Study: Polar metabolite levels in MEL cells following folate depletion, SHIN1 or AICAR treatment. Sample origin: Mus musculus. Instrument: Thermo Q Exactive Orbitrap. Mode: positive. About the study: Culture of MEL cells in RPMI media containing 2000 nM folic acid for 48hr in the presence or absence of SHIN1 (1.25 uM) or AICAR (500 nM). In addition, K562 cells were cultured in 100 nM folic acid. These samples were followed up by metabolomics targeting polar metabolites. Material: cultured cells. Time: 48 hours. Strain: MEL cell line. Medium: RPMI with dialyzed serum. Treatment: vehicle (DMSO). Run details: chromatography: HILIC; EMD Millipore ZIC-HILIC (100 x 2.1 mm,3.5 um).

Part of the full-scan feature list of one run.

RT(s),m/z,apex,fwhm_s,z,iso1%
455,211.072,3.1e5,16,-,-
455,247.079,3.0e5,11,-,-
455,247.082,2.4e5,9,-,-
455,353.060,2.2e5,16,-,-
456,301.056,5.9e5,11,1,11
457,187.072,1.4e6,14,-,-
457,123.044,1.2e6,14,-,-
457,127.076,1.1e6,11,-,-
457,156.075,1.1e6,14,-,-
457,169.061,8.7e5,14,-,-
457,229.082,8.4e5,25,-,-
457,155.093,7.6e5,16,-,-
457,119.049,7.5e5,14,-,-
457,147.044,6.9e5,14,-,-
457,173.082,5.2e5,14,-,-
457,144.097,4.2e5,11,-,-
457,173.104,4.0e5,16,-,-
457,137.079,3.2e5,14,-,-
457,115.039,2.6e5,18,-,-
457,194.113,2.5e5,11,-,-
457,201.051,2.2e5,23,-,-
459,454.178,5.8e5,8,1,20
459,444.151,2.9e5,8,-,-
459,343.234,2.2e5,15,-,-
460,399.147,1.4e6,8,1,7
460,232.082,5.7e5,18,-,-
460,150.998,4.0e5,16,-,-
460,250.164,2.5e5,19,-,-
460,413.199,2.3e5,10,-,-
460,512.152,2.1e5,8,1,38
461,389.120,6.2e5,10,1,17
461,522.180,4.9e5,9,1,15
462,328.124,1.4e6,10,1,12
462,219.098,9.9e5,16,-,-
462,210.098,5.3e5,11,-,-
462,243.029,5.1e5,14,-,-
462,254.033,4.6e5,10,-,-
462,255.017,3.9e5,10,-,-
462,229.155,3.1e5,18,-,-
462,170.082,2.5e5,9,-,-
462,235.039,2.4e5,11,-,-
462,268.085,2.4e5,10,-,-
462,543.190,2.4e5,9,-,-
462,292.034,2.2e5,9,-,-
463,365.119,2.5e5,11,-,-
464,336.093,1.5e6,18,1,14
464,144.029,1.0e6,18,-,-
464,153.066,7.6e5,16,-,-
464,234.097,5.6e5,16,-,-
464,316.067,5.1e5,14,1,16
464,237.077,4.8e5,14,-,-
464,146.081,4.6e5,16,-,-
464,214.083,4.4e5,14,-,-
464,468.116,3.4e5,13,1,26
464,280.136,3.2e5,11,-,-
464,188.092,3.0e5,21,-,-
464,422.160,3.0e5,29,-,-
464,163.006,2.9e5,11,-,-
464,746.606,2.8e5,73,-,-
464,209.012,2.7e5,9,-,-
464,404.149,2.6e5,13,1,26
464,272.044,2.5e5,10,-,-
464,119.034,2.4e5,21,-,-
464,276.072,2.4e5,24,-,-
464,327.104,2.3e5,10,-,-
464,160.097,2.2e5,11,-,-
464,169.134,2.1e5,55,-,-
465,407.094,2.7e5,10,1,28
465,314.051,2.6e5,21,-,-
467,369.114,1.8e6,13,1,13
467,374.070,1.1e6,14,1,14
467,157.061,9.1e5,18,-,-
467,322.077,7.0e5,35,-,-
467,246.001,4.7e5,14,-,-
467,242.030,3.6e5,14,-,-
467,362.072,3.1e5,10,1,22
467,155.082,2.6e5,53,-,-
467,311.109,2.4e5,13,-,-
468,296.098,1.4e6,11,1,15
468,298.056,9.3e5,13,1,20
468,392.060,3.6e5,35,1,6
468,295.114,2.4e5,27,-,-
469,106.086,1.6e6,18,-,-
469,294.082,1.5e6,14,-,-
469,200.103,1.1e6,18,-,-
469,201.040,9.0e5,14,-,-
469,218.066,5.7e5,25,-,-
469,194.085,5.4e5,91,-,-
469,185.104,4.0e5,11,-,-
469,200.056,3.7e5,55,-,-
469,372.057,3.4e5,13,-,-
469,271.043,3.4e5,10,-,-
469,235.129,3.1e5,16,-,-
469,390.067,3.0e5,14,1,9
469,209.045,3.0e5,14,-,-
469,382.686,2.7e5,10,2,46
470,266.087,1.0e6,13,1,10
470,292.103,3.1e5,32,-,-
471,156.029,1.2e6,21,-,-
471,231.050,5.7e5,11,-,-
471,235.045,5.1e5,14,-,-
471,330.093,5.1e5,18,-,-
471,350.092,3.9e5,19,1,18
471,222.043,3.5e5,27,-,-
471,273.001,3.5e5,10,-,-
471,217.035,2.4e5,14,-,-
471,233.114,2.3e5,34,-,-
471,282.147,2.3e5,11,-,-
471,218.114,2.2e5,23,-,-
471,254.124,2.2e5,17,-,-
472,332.062,1.1e6,23,-,-
473,186.161,4.3e5,27,-,-
473,204.098,3.6e5,14,-,-
473,148.043,2.8e5,14,-,-
473,160.134,2.8e5,14,-,-
473,426.370,2.5e5,17,1,13
476,111.017,6.4e5,16,-,-
476,90.032,6.3e5,14,-,-
476,136.062,5.4e5,87,-,-
476,123.041,5.2e5,30,-,-
476,354.044,4.8e5,23,1,15
476,279.159,3.9e5,50,-,-
476,239.078,3.2e5,23,-,-
476,371.113,3.2e5,10,1,19
476,335.061,2.6e5,15,-,-
476,256.097,2.5e5,7,-,-
476,178.059,2.2e5,11,-,-
476,208.093,2.1e5,16,-,-
478,152.048,9.1e5,239,-,-
478,236.014,7.8e5,18,-,-
478,230.114,4.6e5,21,-,-
478,141.066,3.9e5,46,-,-
478,295.088,3.5e5,14,-,-
478,158.166,3.4e5,23,-,-
478,246.109,2.4e5,16,-,-
480,205.082,1.2e6,18,-,-
480,212.056,9.2e5,14,-,-
480,202.071,9.0e5,16,-,-
480,264.108,8.3e5,13,1,13
480,186.076,6.7e5,41,-,-
480,261.084,5.3e5,9,-,-
480,138.055,2.7e5,34,-,-
480,158.154,2.5e5,50,-,-
480,299.088,2.5e5,13,-,-
481,385.129,1.3e6,11,1,14
481,333.093,7.2e5,17,-,-
481,289.103,2.5e5,29,-,-
483,175.072,1.3e6,14,-,-
483,213.124,9.2e5,27,1,12
483,261.144,8.7e5,13,1,9
483,259.093,8.0e5,9,1,11
483,317.098,7.9e5,10,1,12
483,266.070,7.7e5,10,-,-
483,250.092,7.3e5,21,-,-
483,224.059,7.0e5,11,-,-
483,405.571,6.9e5,11,2,32
483,147.023,6.8e5,14,-,-
483,243.098,6.8e5,18,-,-
483,244.079,6.5e5,23,-,-
483,240.108,6.3e5,11,-,-
483,163.072,6.0e5,16,-,-
483,276.196,6.0e5,65,-,-
483,245.029,5.4e5,16,-,-
483,141.030,4.8e5,14,-,-
483,194.118,4.7e5,82,-,-
483,226.180,4.5e5,78,-,-
483,236.077,4.4e5,14,-,-
483,206.066,4.3e5,18,-,-
483,304.083,4.2e5,13,-,-
483,280.066,3.9e5,10,-,-
483,344.182,2.9e5,15,1,9
483,156.077,2.8e5,23,-,-
483,276.119,2.7e5,9,-,-
483,310.114,2.7e5,15,-,-
483,353.120,2.5e5,13,-,-
483,281.098,2.3e5,23,-,-
483,359.072,2.3e5,22,-,-
483,246.097,2.3e5,14,-,-
483,341.146,2.1e5,10,-,-
484,350.102,5.4e5,8,-,-
484,380.149,4.8e5,8,1,25
485,287.088,1.5e6,10,1,12
485,229.043,1.2e6,11,-,-
485,146.045,1.2e6,39,-,-
485,195.038,8.0e5,14,-,-
485,246.022,5.6e5,11,-,-
485,365.083,5.2e5,9,1,5
485,128.034,4.2e5,55,-,-
485,261.097,3.8e5,10,-,-
485,194.041,2.3e5,14,-,-
485,732.555,2.2e5,34,-,-
486,315.083,1.2e6,14,1,10
487,810.134,1.8e6,14,1,30
487,442.193,8.3e5,13,1,21
487,117.066,7.6e5,25,-,-
487,172.059,7.4e5,9,-,-
487,189.051,6.1e5,16,-,-
487,252.108,3.4e5,34,-,-
487,218.988,3.3e5,16,-,-
487,175.108,3.2e5,16,-,-
487,443.111,2.8e5,8,-,-
487,205.046,2.5e5,23,-,-
487,199.181,2.4e5,68,-,-
487,188.019,2.4e5,25,-,-
487,187.035,2.2e5,32,-,-
489,175.024,1.0e6,36,-,-
489,279.046,6.7e5,13,1,18
489,313.053,6.3e5,13,-,-
489,276.066,5.4e5,8,1,4
489,167.053,4.0e5,11,-,-
489,193.083,3.3e5,14,-,-
489,262.106,3.3e5,14,-,-
489,592.996,3.2e5,11,-,-
489,295.024,3.2e5,13,-,-
489,197.006,2.5e5,11,-,-
489,575.969,2.1e5,11,-,-
492,173.067,1.6e6,16,-,-
492,171.070,1.4e6,18,-,-
492,172.061,1.2e6,14,-,-
492,225.049,1.1e6,11,-,-
492,244.129,9.7e5,18,-,-
492,194.049,7.7e5,14,-,-
492,156.040,6.7e5,16,-,-
492,442.979,6.3e5,14,1,23
492,173.074,6.0e5,16,-,-
492,158.093,5.6e5,23,-,-
492,74.024,4.8e5,11,-,-
492,215.055,4.6e5,16,-,-
492,383.155,4.4e5,13,-,-
492,172.127,3.8e5,14,-,-
492,173.060,3.4e5,11,-,-
492,405.132,3.1e5,11,-,-
492,336.074,2.7e5,8,-,-
492,199.624,2.5e5,11,-,-
493,326.089,2.1e5,14,-,-
494,77.027,1.7e6,16,-,-
494,174.071,1.3e6,16,-,-
494,107.066,8.7e5,16,-,-
494,147.077,6.7e5,46,-,-
494,100.112,3.0e5,21,-,-
494,342.093,2.7e5,11,-,-
494,75.026,2.6e5,14,-,-
494,333.031,2.5e5,7,-,-
494,318.130,2.2e5,18,-,-
494,136.033,2.1e5,14,-,-
496,301.067,8.1e5,9,1,6
496,153.040,6.1e5,16,-,-
496,236.150,4.6e5,14,-,-
496,123.056,4.4e5,62,-,-
496,203.077,3.9e5,9,-,-
496,199.072,3.7e5,25,-,-
496,363.973,3.3e5,8,-,-
496,308.098,3.3e5,33,-,-
496,786.601,2.7e5,66,-,-
496,203.075,2.3e5,9,-,-
499,232.082,1.7e6,20,-,-
499,347.089,1.0e6,10,1,22
499,121.040,6.1e5,11,-,-
499,216.051,5.3e5,14,-,-
499,291.119,4.8e5,27,-,-
499,139.050,4.6e5,16,-,-
499,271.056,4.4e5,11,-,-
499,213.016,3.9e5,14,-,-
499,292.067,3.8e5,16,-,-
499,260.077,3.3e5,34,-,-
499,204.064,3.2e5,14,-,-
499,335.081,2.6e5,23,-,-
499,250.051,2.6e5,10,-,-
499,149.035,2.4e5,11,-,-
499,346.094,2.4e5,9,-,-
499,334.114,2.3e5,11,-,-
499,145.061,2.2e5,46,-,-
499,213.095,2.2e5,39,-,-
499,375.074,2.1e5,25,1,15
500,365.098,4.7e5,10,-,-
500,271.093,2.4e5,33,-,-
501,150.076,1.8e6,18,-,-
501,162.076,1.7e6,32,-,-
501,177.088,1.2e6,14,-,-
501,174.076,6.6e5,14,-,-
501,248.077,6.5e5,27,-,-
501,321.093,4.5e5,16,-,-
501,352.088,4.4e5,31,1,7
501,339.345,4.0e5,30,-,-
501,168.077,3.9e5,14,-,-
501,347.073,3.1e5,14,-,-
501,212.085,2.8e5,27,-,-
501,256.046,2.3e5,16,-,-
503,297.028,1.4e6,9,1,11
503,369.114,1.3e6,23,-,-
503,173.021,9.5e5,11,-,-
503,189.037,9.3e5,14,-,-
503,88.040,8.5e5,14,-,-
503,245.066,7.3e5,23,-,-
503,315.039,4.6e5,11,-,-
503,263.088,4.4e5,23,-,-
503,186.077,4.0e5,16,-,-
503,171.040,3.7e5,20,-,-
503,270.082,3.0e5,5,-,-
503,284.098,2.9e5,10,-,-
503,335.109,2.8e5,24,-,-
503,251.022,2.7e5,10,-,-
503,132.102,2.6e5,32,-,-
503,226.093,2.6e5,23,-,-
503,142.050,2.5e5,23,-,-
503,300.071,2.5e5,19,-,-
503,140.034,2.3e5,27,-,-
504,311.029,1.1e6,17,-,-
504,458.132,6.5e5,10,1,16
504,424.122,4.2e5,7,-,-
504,413.063,4.2e5,10,1,8
504,290.087,2.2e5,28,-,-
505,119.034,1.8e6,14,-,-
505,334.077,1.5e6,38,-,-
505,447.066,1.4e6,13,1,16
505,137.045,1.3e6,11,-,-
505,220.082,1.0e6,27,-,-
505,297.040,9.6e5,10,-,-
505,191.067,9.5e5,27,-,-
505,293.098,8.8e5,15,1,14
505,284.134,8.8e5,16,1,12
505,337.020,8.8e5,15,1,13
505,431.089,8.2e5,9,1,23
505,247.129,7.7e5,18,-,-
505,391.081,5.8e5,9,1,21
505,450.092,5.5e5,10,1,19
505,263.057,5.5e5,15,-,-
505,455.047,5.1e5,10,1,19
505,172.024,4.9e5,25,-,-
505,250.057,4.9e5,15,-,-
505,390.097,4.8e5,12,1,33
505,235.062,4.6e5,16,-,-
505,91.039,4.6e5,11,-,-
505,458.078,3.8e5,10,1,30
505,98.984,3.8e5,9,-,-
505,352.056,3.6e5,17,-,-
505,266.087,3.6e5,26,-,-
505,441.122,3.6e5,13,-,-
505,373.088,3.5e5,18,1,9
505,392.119,3.2e5,22,-,-
505,302.087,3.2e5,20,-,-
505,291.083,3.1e5,23,-,-
505,223.027,3.1e5,14,-,-
505,463.033,3.0e5,11,-,-
505,245.113,3.0e5,20,-,-
505,230.066,2.8e5,43,-,-
505,157.014,2.8e5,39,-,-
505,220.046,2.7e5,11,-,-
505,272.088,2.7e5,15,-,-
505,382.115,2.6e5,15,-,-
505,227.103,2.5e5,23,-,-
505,248.096,2.5e5,20,-,-
505,299.088,2.5e5,13,-,-
505,235.030,2.5e5,18,-,-
505,301.103,2.4e5,22,-,-
505,267.083,2.1e5,11,-,-
506,257.077,7.1e5,14,-,-
506,349.077,4.7e5,15,-,-
508,281.068,1.6e6,16,1,11
508,278.087,9.9e5,19,1,6
508,236.077,8.8e5,18,-,-
508,259.006,8.3e5,9,-,-
508,214.071,8.0e5,14,-,-
508,143.045,7.9e5,14,-,-
508,442.118,7.3e5,13,-,-
508,213.088,5.9e5,14,-,-
508,243.061,4.7e5,20,-,-
508,200.056,4.0e5,18,-,-
508,118.050,3.9e5,32,-,-
508,334.983,3.5e5,11,-,-
508,264.072,3.5e5,18,-,-
508,218.030,2.8e5,16,-,-
508,303.083,2.5e5,23,-,-
508,370.117,2.4e5,20,-,-
508,161.056,2.3e5,20,-,-
508,128.071,2.3e5,27,-,-
508,129.036,2.1e5,16,-,-
509,298.077,8.0e5,10,-,-
509,273.072,6.0e5,11,-,-
509,284.077,4.7e5,15,-,-
509,268.067,3.3e5,13,-,-
509,280.072,3.1e5,15,-,-
510,190.071,9.5e5,18,-,-
510,351.104,8.7e5,15,1,15
510,276.072,6.9e5,23,1,5
510,181.009,3.9e5,23,-,-
510,215.067,3.6e5,25,-,-
510,574.096,3.5e5,11,-,-
510,282.119,3.3e5,16,-,-
510,218.066,3.3e5,27,-,-
510,306.082,3.1e5,24,-,-
510,182.045,3.0e5,23,-,-
510,225.072,2.8e5,25,-,-
510,246.061,2.7e5,16,-,-
510,446.077,2.6e5,17,-,-
510,270.119,2.5e5,9,-,-
510,304.114,2.4e5,22,-,-
510,116.034,2.2e5,36,-,-
511,319.024,1.7e6,13,1,8
511,302.053,1.4e6,18,-,-
